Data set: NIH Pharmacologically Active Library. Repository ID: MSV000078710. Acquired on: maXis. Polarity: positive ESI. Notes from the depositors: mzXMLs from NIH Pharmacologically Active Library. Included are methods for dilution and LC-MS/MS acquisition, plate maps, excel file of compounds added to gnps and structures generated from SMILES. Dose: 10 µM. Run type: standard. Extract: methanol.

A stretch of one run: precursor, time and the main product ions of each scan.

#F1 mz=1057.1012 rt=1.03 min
944.0027 100
943.9667 78
136.0778 70
377.8366 61
137.0731 52
872.6575 46
945.0173 44
135.0466 42
126.9762 40
789.6091 40
943.9932 40
944.9900 40
190.0407 39
944.9381 39

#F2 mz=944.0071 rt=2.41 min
944.0067 100
889.5822 30
734.7188 28
782.6768 26
742.7411 25
746.7932 24
610.8129 22
915.3576 21
606.7026 20
688.3970 20
738.0295 20
600.7949 17
528.6554 17
520.8227 16

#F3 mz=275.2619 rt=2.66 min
198.9303 100
55.9875 46
153.9688 42
126.1230 40
232.9539 40
131.9924 37
235.8824 35
123.0043 33
219.9181 33
221.1003 19

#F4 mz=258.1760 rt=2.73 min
141.0648 100
142.0676 22
124.0403 22
123.0559 15
123.1125 9
125.0399 9
117.0713 9
116.0592 9
120.9535 9
187.9065 9
98.0580 8
96.0461 7
99.0477 7
141.9322 4

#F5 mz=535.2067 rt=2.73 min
279.0933 100
163.0460 51
280.0933 48
321.0124 30
227.0681 28
253.9675 27
495.9591 26
498.9555 26
156.9493 24
139.0405 23
215.0401 23
112.0632 22
199.0849 22
230.2039 21

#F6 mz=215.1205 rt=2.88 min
197.1070 100
182.0824 98
181.0775 95
195.0905 42
198.1110 40
180.0807 40
196.0940 22
169.0651 17
158.1260 16
180.9844 15
154.0688 15
174.9310 15
183.0847 15
158.0009 14

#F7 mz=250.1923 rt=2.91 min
102.0924 100
116.1071 85
123.1167 70
48.9169 37
180.9441 33
140.8979 31
234.9450 29
204.1804 28
103.0923 28
128.1042 28
142.1315 25
188.9283 25
149.9063 23
91.0567 23

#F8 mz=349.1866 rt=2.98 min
303.9848 100
217.8746 80
260.9194 71
203.1237 69
279.1539 67
300.9181 53
342.2271 49
244.0370 39
245.3041 24

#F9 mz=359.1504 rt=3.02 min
227.1040 100
210.0770 59
228.1063 28
211.0829 11
109.0535 8
185.0800 6
107.0361 4
227.0055 3
157.0070 3
214.7809 3
191.8424 3
167.0459 3
188.0815 3
256.8275 3

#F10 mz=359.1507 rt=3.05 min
227.1030 100
210.0778 49
228.1071 11
211.0785 6
109.0535 3
134.0409 3
183.0617 2
132.0306 2
209.9919 2
105.1100 2
145.1491 2
227.0307 2
209.8593 2
159.0672 2

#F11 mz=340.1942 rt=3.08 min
130.1228 100
105.0337 47
209.1129 24
124.0972 20
131.1227 20
131.0292 19
271.9943 18
44.9925 18
112.1116 17
129.9266 17
297.8600 17
205.0202 17
209.1733 16
54.9514 16

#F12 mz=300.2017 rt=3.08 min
202.1023 100
102.0902 65
123.1185 58
216.1238 42
102.0271 33
100.0525 33
198.0359 33
156.9742 32
128.1067 31
159.0631 31
204.1178 30
181.0137 30
225.0601 30
124.1216 29

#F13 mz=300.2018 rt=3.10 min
145.0510 100
123.1166 43
70.0980 41
143.0917 39
200.9427 39
242.1288 39
171.1087 36
135.0443 35
160.9112 34
162.9754 33
202.1049 33
159.9482 32
245.1453 32
203.1106 31

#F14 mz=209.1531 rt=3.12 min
181.1209 100
96.0579 95
177.1145 67
188.8326 63
60.0576 54
153.0984 49
113.9271 45
139.0964 42
195.1282 41
155.8740 40
167.1125 38
166.1157 33
168.1200 26
184.1063 17

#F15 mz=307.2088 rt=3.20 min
123.1164 100
202.1068 56
145.0490 49
116.1080 46
216.1214 39
159.0659 28
266.1829 25
97.0866 24
99.0426 24
155.1344 23
228.1250 22
95.0869 22
115.0344 21
124.1190 21

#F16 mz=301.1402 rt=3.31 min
238.0670 100
199.0427 81
198.0364 77
180.0836 46
301.1358 37
239.0721 30
256.0802 29
270.1106 25
167.0759 25
154.0642 21
225.0646 21
212.0494 20
228.0741 20
226.0667 20

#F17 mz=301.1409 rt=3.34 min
198.0347 100
238.0682 87
199.0461 81
301.1371 46
239.0741 42
212.0511 32
133.0648 28
148.0194 25
223.1002 20
228.0462 19
180.0793 16
206.0933 15
256.0768 13
201.0350 12

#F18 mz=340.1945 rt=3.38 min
130.1225 100
340.1925 29
105.0331 16
183.0829 10
131.1251 9
174.9413 8
122.0262 7
129.0659 7
130.0627 7
176.0857 7
123.1169 6
267.7959 6
312.1029 6
69.0604 6

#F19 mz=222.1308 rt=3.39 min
205.1024 100
204.0931 77
190.0751 69
178.0761 45
189.0686 43
206.1006 35
203.0865 31
191.0795 21
127.0540 18
128.0955 13
179.0837 12
103.0651 12
146.0880 12
204.9774 12

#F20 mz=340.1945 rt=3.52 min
130.1227 100
340.1897 27
183.0781 15
105.0334 15
131.1265 12
158.1121 7
129.8928 5
321.1984 4
112.1114 4
319.1897 4
220.1253 4
126.8396 3
65.0612 3
112.0739 3

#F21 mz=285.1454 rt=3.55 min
199.0399 100
180.0801 83
212.0542 52
149.0208 39
172.1074 36
240.1725 33
165.9004 32
198.0390 32
117.0696 29
206.0973 28
179.9070 26
118.0750 25
105.9258 25
169.0531 24

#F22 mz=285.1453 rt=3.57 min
180.0748 100
181.0854 62
199.0458 58
212.0536 52
240.1710 44
198.1234 43
179.0737 41
167.0727 38
190.9115 29
208.1097 29
114.9705 26
170.0923 26
146.0448 24
190.8757 23

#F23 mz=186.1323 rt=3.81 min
116.9744 100
134.9401 61
168.9105 53
98.9625 51
130.9244 44
132.0793 40
101.9427 30

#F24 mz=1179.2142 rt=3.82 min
258.1854 100
931.5981 57
285.0775 53
727.7228 44
496.8368 40
506.1835 39
877.6793 38
571.8192 35
303.1282 34
737.8194 34
793.0406 32
600.2736 31
942.5344 31
626.1177 28

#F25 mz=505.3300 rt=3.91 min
385.2349 100
192.0848 83
305.1823 82
221.9300 81
392.8073 76
462.2924 75
291.1724 74
349.8952 71
360.2007 65
418.2472 65
289.1111 64
460.2662 64
284.1725 62
292.8457 62

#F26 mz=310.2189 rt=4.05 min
147.0789 100
119.0890 40
117.0757 28
168.0891 28
185.1177 24
128.0640 22
107.0518 22
105.0650 21
132.9408 21
139.0002 21
202.0304 21
192.9850 20
146.0544 20
212.1384 20

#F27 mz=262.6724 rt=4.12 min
159.1223 100
107.0863 90
123.1105 88
134.0609 86
139.0379 86
150.0625 86
120.9843 84
102.9420 81
107.0539 81
176.1203 81
177.1043 81
245.1518 79
236.0908 78
253.8568 78

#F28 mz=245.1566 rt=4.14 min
128.0617 100
117.0700 95
143.0842 78
105.0694 76
129.0687 67
131.0845 58
115.0534 52
141.0691 40
130.0767 38
91.0553 37
119.0850 33
142.0774 29
103.0534 27
157.1015 27

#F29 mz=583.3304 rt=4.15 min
303.1554 100
321.1634 22
304.1585 17
107.9718 11
163.1485 10
151.0786 10
319.1115 10
263.1688 9
72.8933 9
320.1399 9
261.8692 9
282.0784 9
125.0571 8
234.0828 8

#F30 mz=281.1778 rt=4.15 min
105.0703 100
129.0682 96
131.0862 80
128.0617 70
155.0853 70
157.1013 67
143.0860 65
115.0565 57
117.0672 56
142.0787 50
130.0783 49
133.0681 43
185.1321 42
147.0822 41

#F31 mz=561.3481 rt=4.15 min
199.1471 100
245.1530 92
159.1149 78
131.0864 66
157.1018 65
163.1494 59
185.1346 56
129.0687 54
160.1211 53
227.1445 50
147.0770 45
200.1536 43
145.0979 43
133.0633 38

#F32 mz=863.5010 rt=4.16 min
303.1556 100
321.1676 34
304.1597 14
322.1703 4
305.1617 4
617.2972 2
207.0060 2
323.1608 1
276.1035 1
344.1747 1
599.2831 1
194.8589 1
303.2862 1
355.1047 1

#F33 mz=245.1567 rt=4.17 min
115.0530 100
129.0687 92
131.0852 82
105.0692 80
128.0627 70
117.0696 70
143.0828 70
142.0762 66
157.1002 63
91.0534 59
119.0864 46
185.1279 44
145.1003 41
157.0642 40

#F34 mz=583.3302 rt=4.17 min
303.1572 100
304.1579 39
321.1684 33
322.1682 15
50.9533 12
131.0910 11
319.1205 11
235.1315 11
207.0756 9
425.1713 9
558.1342 9
245.1585 9
303.0664 9
206.1906 9

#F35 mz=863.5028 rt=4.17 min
303.1560 100
321.1660 34
304.1588 17
322.1714 5
305.1609 2
323.1700 1
245.1508 1
199.1422 1

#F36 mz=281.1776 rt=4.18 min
129.0698 100
128.0626 68
131.0857 67
117.0702 63
105.0693 62
143.0848 49
157.1023 37
115.0550 35
119.0852 34
142.0771 30
121.1037 28
133.1022 27
171.1173 27
130.0780 26

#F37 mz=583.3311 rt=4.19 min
303.1562 100
321.1633 30
304.1625 23
319.1293 9
322.1651 8
329.0649 7
178.9926 6
487.2033 6
185.8471 6
74.9209 6
115.0496 5
115.8922 5
287.1418 5
263.9927 5

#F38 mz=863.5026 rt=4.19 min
303.1562 100
321.1665 33
304.1590 19
322.1701 5
305.1616 3
303.0933 1
301.1143 1
245.1484 1
319.1207 1

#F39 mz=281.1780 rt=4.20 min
105.0709 100
131.0863 75
117.0690 73
128.0628 59
143.0856 52
145.1017 48
141.0670 43
130.0741 42
91.0552 41
93.0697 41
157.0999 40
129.0695 40
184.1094 40
115.0572 39

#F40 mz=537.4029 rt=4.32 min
535.1905 100
219.1534 54
534.1859 49
257.0058 41
235.1439 40
160.0641 33
117.0585 32
175.0969 31
287.0573 31
487.8813 31
451.1063 31
197.0822 30
96.0696 30
278.2007 29

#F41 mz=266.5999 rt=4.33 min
160.9720 100
146.0932 88
95.0710 84
158.9774 71
177.1025 70
148.0783 63
174.0895 57
189.1399 55
147.0979 49
119.0728 49
132.0776 48
105.0794 38
133.0879 35
147.0738 35

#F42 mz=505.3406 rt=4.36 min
505.3336 100
97.0985 17
286.8619 16
273.8887 16
351.9312 16
413.0981 15
476.7267 15
496.8066 15
405.1313 15
226.9634 14
281.0130 13
333.1573 12
182.0813 11
217.0736 11

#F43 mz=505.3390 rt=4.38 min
505.3330 100
65.9439 11
298.9227 9
226.9514 9
249.0689 8
332.2134 8
366.8228 7
381.1870 7
370.0165 7
342.2865 6
426.9748 6
211.0546 6
367.9672 6
500.3174 6

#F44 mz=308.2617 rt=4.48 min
163.1503 100
153.0894 54
125.0661 47
231.8925 43
235.1774 38
160.0064 38
196.1112 38
72.0901 36
100.1125 35
70.0165 34
173.1379 34
95.0812 33
123.1150 32
121.0964 31

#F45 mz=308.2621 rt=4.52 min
163.1470 100
100.1104 56
153.0919 49
121.1008 42
95.0862 35
308.2596 27
235.1633 27
209.1074 21
135.0398 20
161.1412 20
158.2087 20
109.1038 19
173.1299 18
110.1019 16

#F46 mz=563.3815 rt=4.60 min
563.3759 100
507.3038 15
337.0956 12
320.7949 12
229.0307 11
147.1170 11
334.8774 11
261.0288 10
226.9421 10
425.9590 10
430.9687 10
301.2082 10
342.8682 10
378.9709 9

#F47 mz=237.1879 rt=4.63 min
155.1065 100
165.0171 52
153.0862 48
85.0403 45
135.0629 44
93.0696 40
174.0765 35
106.9565 30
138.9580 28
235.2137 25
185.9664 22
120.0839 18
216.9357 13

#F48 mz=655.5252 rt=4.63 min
310.2697 100
165.1621 40
311.2733 37
237.1833 23
109.1003 19
140.9665 12
257.1877 11
58.0631 11
166.1799 10
143.0989 10
387.1711 10
138.0235 10
267.1386 10
100.1223 10

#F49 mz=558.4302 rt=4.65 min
250.1811 100
159.0058 95
509.7866 88
382.8715 83
229.1033 78
262.9040 78
333.1936 75
139.1130 68
273.1744 68
333.1355 68
98.9746 66
222.8889 65
301.1154 65
539.7801 58

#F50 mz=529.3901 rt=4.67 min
482.3851 100
140.1440 47
342.2593 44
370.0773 38
272.9043 33
251.0482 32
313.2080 32
124.1216 31
199.1551 31
251.1744 31
343.2714 31
212.1603 30
254.2085 30
170.1077 29

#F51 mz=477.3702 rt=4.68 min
250.1775 100
251.1765 23
475.2671 14
397.0789 13
97.0317 13
161.1005 12
189.1171 12
204.8749 12
147.0808 11
121.0651 11
215.9604 11
147.0639 11
250.9536 10
409.4810 10

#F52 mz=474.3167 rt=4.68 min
250.1753 100
140.0863 20
371.2498 18
268.1837 17
429.2672 16
251.1783 15
197.1099 15
288.0561 15
308.2611 14
254.9008 14
295.1935 14
172.1151 14
325.8912 14
169.9261 13

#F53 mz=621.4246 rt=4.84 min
621.4166 100
202.1070 10
93.0927 8
358.1867 8
448.1480 8
613.8779 8
503.9434 7
427.7977 7
613.3356 7
523.2661 6
619.9089 6
242.7271 6
360.1104 6
276.8513 6

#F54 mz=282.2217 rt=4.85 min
196.1134 100
197.1193 84
118.0685 69
190.9914 58
261.9142 58
181.0819 57
186.9258 55
198.1314 55
193.0295 54
225.1410 51
206.1020 49
166.0056 46
182.1001 46
79.0700 45

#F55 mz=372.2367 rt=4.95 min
372.2313 100
129.0700 84
208.0895 48
254.1006 48
298.1181 46
205.0993 37
216.0924 36
191.0845 35
221.1106 34
203.0818 32
103.0572 30
193.0940 30
269.1075 30
207.0844 29

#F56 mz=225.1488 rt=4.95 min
197.1503 100
96.0573 30
198.1527 16
127.0986 13
152.0965 11
154.1083 7
195.1322 7
80.9285 5
44.9899 5
119.9728 5
147.0207 5
157.9035 5
123.0730 4
171.1037 4

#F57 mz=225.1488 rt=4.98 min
197.1520 100
127.0965 32
96.0536 24
198.1526 19
195.1374 11
149.0182 7
125.9197 7
152.0901 7
166.1107 6
111.9599 6
125.0805 5
154.1041 5
216.9502 5
65.9955 5

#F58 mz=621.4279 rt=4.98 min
458.7001 100
619.3921 99
441.9834 63
327.1284 62
405.0866 56
447.9620 55
321.1229 54
257.8741 50
274.0233 49
506.4120 49
415.1713 45
485.1633 45
173.9083 44
198.9276 41

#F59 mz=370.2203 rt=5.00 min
269.1363 100
219.0870 75
296.1211 59
121.0673 57
209.0438 57
169.0192 56
284.1543 56
345.0904 56
159.9205 53
121.1002 51
142.1647 51
76.0881 48
181.0619 48
267.1157 48

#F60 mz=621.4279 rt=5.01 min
619.3975 100
317.0132 62
425.8194 58
359.9966 56
461.0562 56
273.1609 50
150.1306 46
505.3377 45
521.5731 44
619.1105 44
342.2603 43
305.2111 42
530.8275 42
250.1786 40

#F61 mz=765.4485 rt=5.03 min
394.2133 100
395.2146 25
372.2355 13
396.2225 4
395.9880 3
394.3511 3
239.7468 3
415.7882 3
396.8649 3
521.8324 3
393.9323 3
487.8590 3
250.1693 3
374.2626 3

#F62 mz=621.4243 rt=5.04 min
619.4081 100
250.1791 44
325.0225 39
317.8963 39
198.0920 38
400.8637 36
440.8504 34
372.2335 34
264.9667 33
405.8523 32
442.8251 30
618.7889 29
265.0185 26
357.1475 26

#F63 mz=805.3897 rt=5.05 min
434.1521 100
436.1480 42
372.2313 36
437.1898 23
373.2348 14
363.0800 10
339.3579 9
435.1553 9
520.8239 7
389.0964 6
434.8410 5
349.9661 5
393.8061 5
437.2401 5

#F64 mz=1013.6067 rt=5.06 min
372.2309 100
373.2328 45
91.0587 20
345.8898 16
867.8961 15
801.7023 14
858.6215 13
236.1487 13
748.3131 13
438.8595 12
992.3100 12
307.1407 12
584.3239 12
329.8378 11

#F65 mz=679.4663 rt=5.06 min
679.4628 100
604.5146 19
495.7777 18
316.9568 18
250.9413 16
378.7659 16
232.9725 15
390.2437 15
550.7714 15
309.6748 14
311.9662 14
255.1680 14
111.0395 13
107.9613 13

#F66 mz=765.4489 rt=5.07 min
394.2119 100
395.2171 29
318.9619 13
322.1226 13
196.2504 12
395.1302 12
399.1999 11
589.3091 11
129.9902 11
285.1451 11
536.1605 11
398.2380 11
572.7578 11
396.2071 10

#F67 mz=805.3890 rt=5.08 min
434.1498 100
436.1497 64
435.1560 57
437.1596 30
373.2238 16
437.1941 14
511.0182 13
356.8355 13
372.2278 12
365.0787 11
551.0889 11
311.8501 10
203.0275 10
390.1090 10

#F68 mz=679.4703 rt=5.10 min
679.4614 100
400.8638 4
663.2581 4
257.0823 4
293.0195 4
307.1755 4
411.8892 3
389.2568 3
565.0057 3
349.0320 3
511.7248 3
540.7975 3
333.7531 3
446.8551 3

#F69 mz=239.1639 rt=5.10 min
169.0944 100
91.0549 87
196.1137 80
131.0703 78
155.0650 78
156.0804 78
183.0681 76
168.0014 73
171.1035 64
115.1306 62
230.0923 62
137.8691 47
110.9032 33
156.8870 27

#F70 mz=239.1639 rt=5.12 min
171.1029 100
156.1004 58
194.9256 54
123.9888 50
170.1003 49
123.0024 46
211.7898 46
128.0597 40
182.0867 37
133.0650 35
109.0623 34
223.1238 31
179.1444 29
200.9712 28

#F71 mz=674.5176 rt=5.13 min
437.1895 100
345.8531 94
507.8742 94
299.1053 92
426.7488 90
256.2057 88
614.1150 88
470.9691 84
509.3195 82
409.1630 80
579.6190 80
602.9697 80
637.5808 80
355.2923 76

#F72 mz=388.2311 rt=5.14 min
175.0142 100
129.0663 88
128.0643 51
167.0844 38
325.2133 36
281.0834 34
203.0364 33
243.1431 33
299.9046 33
121.0676 31
159.1893 31
275.0728 31
193.1092 30
208.9120 30

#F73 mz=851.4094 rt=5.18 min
437.1937 100
438.1964 48
389.9691 20
297.1227 17
387.7084 17
303.1291 17
191.9252 16
538.3989 16
807.9863 16
576.7335 16
590.9589 16
603.1607 16
233.1339 15
482.9881 15

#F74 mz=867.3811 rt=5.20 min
453.1631 100
454.1695 25
455.1623 13
437.1955 7
378.0651 6
455.2202 5
343.3588 5
592.9966 5
561.7744 5
426.0620 4
146.1868 4
119.0893 4
403.2144 4
438.1911 4

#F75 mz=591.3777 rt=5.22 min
591.3787 100
437.1901 55
545.3627 53
373.0585 40
343.8789 36
392.0070 36
455.2075 36
408.8411 34
316.1316 33
323.9685 33
341.7269 33
471.8112 32
128.9485 31
345.8638 31

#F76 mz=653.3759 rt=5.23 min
437.1879 100
438.1923 56
540.1451 27
97.1122 24
314.2729 19
304.9610 18
436.2906 18
389.3869 18
199.1075 17
217.1497 17
315.1027 17
240.0829 16
119.0841 16
432.1639 16

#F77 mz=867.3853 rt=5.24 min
453.1692 100
454.1667 33
455.1626 17
457.2230 14
123.0421 14
437.1941 13
210.1824 13
454.4693 13
606.6555 13
288.9254 12
275.7530 11
449.8478 11
457.8658 11
716.5834 11

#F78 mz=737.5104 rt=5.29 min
220.9053 100
603.4088 80
428.0073 78
452.5021 78
261.1993 74
113.0726 72
341.2450 72
484.7603 72
423.2974 70
725.2932 69
321.1623 67
359.1551 67
448.9865 67
295.1697 65

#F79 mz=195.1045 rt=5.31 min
121.0325 100
95.0490 71
128.9529 69
120.0794 64
93.0285 53
149.0546 52
130.8948 51
93.0465 48
103.0550 48
156.9542 47
91.9534 46
122.0262 46
180.9976 46
113.9376 42

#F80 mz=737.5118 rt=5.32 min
560.3454 100
282.1815 88
327.9136 84
651.1345 84
374.1700 82
553.1040 77
324.9290 75
505.0602 75
552.8513 72
693.7922 70
494.6610 67
295.1935 65
456.8774 65
713.4207 65

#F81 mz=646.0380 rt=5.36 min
646.0294 100
437.1960 39
346.9557 37
100.1115 29
276.0751 28
277.0819 24
290.0956 24
245.9785 20
246.0691 18
201.0928 17
234.0755 17
192.0630 16
262.0981 16
301.1260 16

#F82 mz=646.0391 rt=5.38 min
646.0310 100
201.0872 29
276.0768 24
277.0911 13
100.1106 12
235.0768 12
516.9081 12
477.0748 10
131.0478 10
249.0867 10
398.8309 10
374.9620 9
202.0918 9
437.1800 9

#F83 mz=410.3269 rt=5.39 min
194.9980 100
147.0546 94
196.1086 92
225.8765 92
307.2494 90
237.8098 86
121.1027 84
243.1679 80
285.1086 71
323.2244 71
326.1868 67
247.1193 63
158.0687 47
241.1053 47

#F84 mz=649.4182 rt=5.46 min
437.1971 100
545.3786 94
375.0026 82
203.1751 74
413.9602 74
568.7925 74
603.4321 74
202.0872 72
362.8463 72
453.9262 72
603.3968 72
610.2588 68
221.1658 66
220.9972 65

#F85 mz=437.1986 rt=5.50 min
133.0631 100
437.1981 64
202.1125 58
162.1229 43
113.0557 42
241.1295 41
152.0708 39
317.1494 38
136.0755 37
342.8463 34
376.1171 34
210.0927 31
139.9757 30
335.1399 29

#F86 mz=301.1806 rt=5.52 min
133.0774 100
58.9797 60
213.0078 58
198.1285 54
228.9254 51
114.0610 44
160.9617 44
233.0635 44
114.9299 43
147.1050 43
165.9721 43
181.9818 43
238.9801 41
120.9557 40

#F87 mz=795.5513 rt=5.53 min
795.5413 100
540.2421 20
289.0874 18
510.8472 17
425.1216 16
552.9031 15
730.7225 15
754.3193 15
349.7612 14
573.3533 14
272.0371 14
537.4100 14
442.9759 14
603.7658 14

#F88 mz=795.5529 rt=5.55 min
795.5424 100
506.9410 17
723.3702 17
289.0773 15
549.4874 15
286.7571 14
344.1336 14
465.1897 14
466.1561 13
438.8802 13
446.8424 13
741.8261 13
330.1486 12
548.1119 12

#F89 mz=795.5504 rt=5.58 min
795.5462 100
473.0226 22
338.1015 20
162.0570 17
686.2539 17
425.8115 16
465.1727 16
537.4087 15
329.1369 15
551.6498 14
452.7903 13
505.1189 13
259.1224 13
467.8036 13

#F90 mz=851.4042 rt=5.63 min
437.1926 100
438.1823 25
263.0555 16
428.8725 16
523.9670 16
458.9306 14
378.8510 13
439.2055 13
601.1474 12
265.0866 12
111.0604 12
182.9496 12
724.2538 12
807.9785 12

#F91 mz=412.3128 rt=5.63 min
133.0650 100
105.0699 23
340.3097 13
251.1903 13
275.9345 13
227.0652 13
123.1157 13
91.0530 12
107.0842 12
341.2413 11
132.9386 11
198.0249 11
94.1093 10
283.2609 10
